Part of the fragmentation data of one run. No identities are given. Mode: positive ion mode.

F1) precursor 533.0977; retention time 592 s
531.4806, 100
447.2279, 81
506.2180, 81
188.1093, 75
530.4336, 69
408.7864, 66
475.0333, 66
530.3988, 65
396.2410, 58
477.2129, 56
529.8635, 54
530.4703, 52
447.9435, 48
147.1147, 47
393.2245, 47
437.1855, 47
508.2694, 47
521.8713, 47
437.2812, 46
145.1326, 43
239.1775, 43
262.2504, 42

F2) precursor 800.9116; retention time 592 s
497.3064, 100
313.2722, 95
759.4629, 89
569.3263, 73
301.0911, 62
787.4928, 59
678.4293, 44
677.4201, 41
719.4342, 41
383.1649, 40
637.3925, 36
797.5118, 36
314.2744, 34
373.1040, 34
531.2586, 29
315.1053, 28
760.4683, 27
185.0407, 26
638.4021, 24
505.3810, 23
779.5237, 22
788.4818, 22

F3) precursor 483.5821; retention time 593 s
481.2574, 100
481.5559, 85
480.5444, 63
446.7868, 59
441.3164, 53
204.1379, 52
227.0327, 52
420.2534, 52
188.8307, 50
481.4663, 47
481.4012, 45
290.0003, 43
444.3674, 43
352.9449, 42
385.9983, 42
315.1444, 41
389.3873, 41
390.7943, 41
480.5011, 41
466.4294, 40
221.9169, 39
238.9072, 39

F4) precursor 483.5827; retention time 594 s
481.2668, 100
481.5506, 81
465.3738, 46
382.3405, 43
480.5522, 38
109.0997, 37
138.0890, 36
205.1174, 34
428.4232, 34
475.3382, 34
481.4559, 34
247.1274, 33
285.1921, 33
323.2252, 31
255.1239, 31
401.3084, 31
150.1328, 30
409.3526, 30
419.1167, 30
443.0351, 28
451.0244, 28
363.1754, 27

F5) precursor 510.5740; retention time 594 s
508.5816, 100
508.4482, 30
508.3669, 23
254.2443, 23
507.3315, 21
507.4448, 17
254.1333, 15
470.8241, 14
256.2885, 14
258.2162, 14
282.2861, 14
508.4938, 14
165.1589, 13
453.3601, 13
507.1553, 13
277.1908, 13
268.7877, 12
361.2553, 11
391.3378, 11
393.2019, 11
423.3189, 11
254.8951, 11

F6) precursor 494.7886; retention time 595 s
270.3159, 100
492.4987, 64
242.2802, 60
313.7116, 47
492.5503, 46
310.3232, 45
476.5309, 40
110.9759, 39
176.8639, 37
213.1363, 36
456.7379, 35
171.1108, 34
183.1051, 33
289.1299, 33
459.2375, 33
471.7993, 33
149.0251, 32
390.4164, 32
469.7874, 32
171.0613, 32
463.2803, 32
492.4168, 32

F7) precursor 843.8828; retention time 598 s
807.5237, 100
497.3088, 80
653.3907, 64
587.4595, 56
808.5413, 52
813.4846, 51
809.5267, 49
119.0822, 48
715.3533, 34
775.5374, 31
840.6375, 31
829.4621, 29
586.4670, 27
777.5565, 26
284.9121, 25
621.4127, 25
226.9482, 24
695.4228, 24
285.1641, 24
840.5715, 24
615.4894, 23
303.1992, 23

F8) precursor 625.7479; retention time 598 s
623.3828, 100
623.2773, 80
623.4925, 75
313.2713, 71
109.0992, 65
169.1250, 57
105.0697, 56
370.2958, 55
581.0486, 55
140.1043, 54
622.4762, 54
622.5243, 54
336.2640, 51
337.3300, 51
461.2857, 51
311.1083, 50
614.4332, 50
616.2101, 50
308.2614, 49
530.8089, 49
172.1323, 48
301.2136, 48

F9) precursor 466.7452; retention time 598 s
243.2938, 100
464.2796, 100
234.0047, 93
195.0243, 91
465.1315, 91
148.9933, 89
329.2618, 87
464.6938, 85
236.9023, 84
344.9375, 84
410.0476, 80
182.8867, 76
386.9673, 75
424.3126, 75
224.0648, 73
214.2500, 71
314.8963, 71
242.2807, 69
322.8412, 67
121.0992, 64
398.3702, 64
464.3109, 49

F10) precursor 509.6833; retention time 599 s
142.9364, 100
507.3275, 82
254.2623, 75
416.7149, 75
479.3271, 72
300.1578, 66
312.1551, 66
416.8083, 65
195.1160, 63
499.3672, 63
191.1450, 61
322.2372, 59
282.2648, 58
495.7366, 58
144.9383, 56
226.9450, 56
507.4520, 55
306.8984, 52
394.8039, 52
413.2653, 51
507.8112, 51
296.2577, 49

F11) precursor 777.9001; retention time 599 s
775.5342, 100
521.3062, 97
497.3045, 94
651.3718, 67
498.3115, 40
466.5431, 39
675.4866, 36
714.4263, 32
158.9625, 28
445.3398, 28
733.4968, 28
195.1382, 27
314.2822, 27
305.1287, 27
111.0848, 26
184.0295, 25
252.1661, 25
499.3279, 25
643.5052, 25
175.1292, 25
184.0727, 25
191.1725, 25

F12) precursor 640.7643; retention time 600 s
622.4720, 100
638.3963, 95
579.4673, 88
638.3025, 80
638.5492, 76
637.4465, 71
562.4489, 68
638.4791, 66
623.4572, 61
301.6970, 55
311.2520, 55
333.9503, 55
392.1668, 55
314.1125, 53
135.1161, 52
236.9510, 52
338.3501, 52
483.1505, 50
232.9008, 49
499.3757, 49
142.9305, 48
406.2443, 48

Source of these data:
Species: Cyanobacteria
Instrument: maXis
Preparation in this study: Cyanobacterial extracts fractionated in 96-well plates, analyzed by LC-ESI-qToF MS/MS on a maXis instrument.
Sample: method: LC-ESI-qToF MS/MS, maXis
Title: Cyanobacteria
Accession: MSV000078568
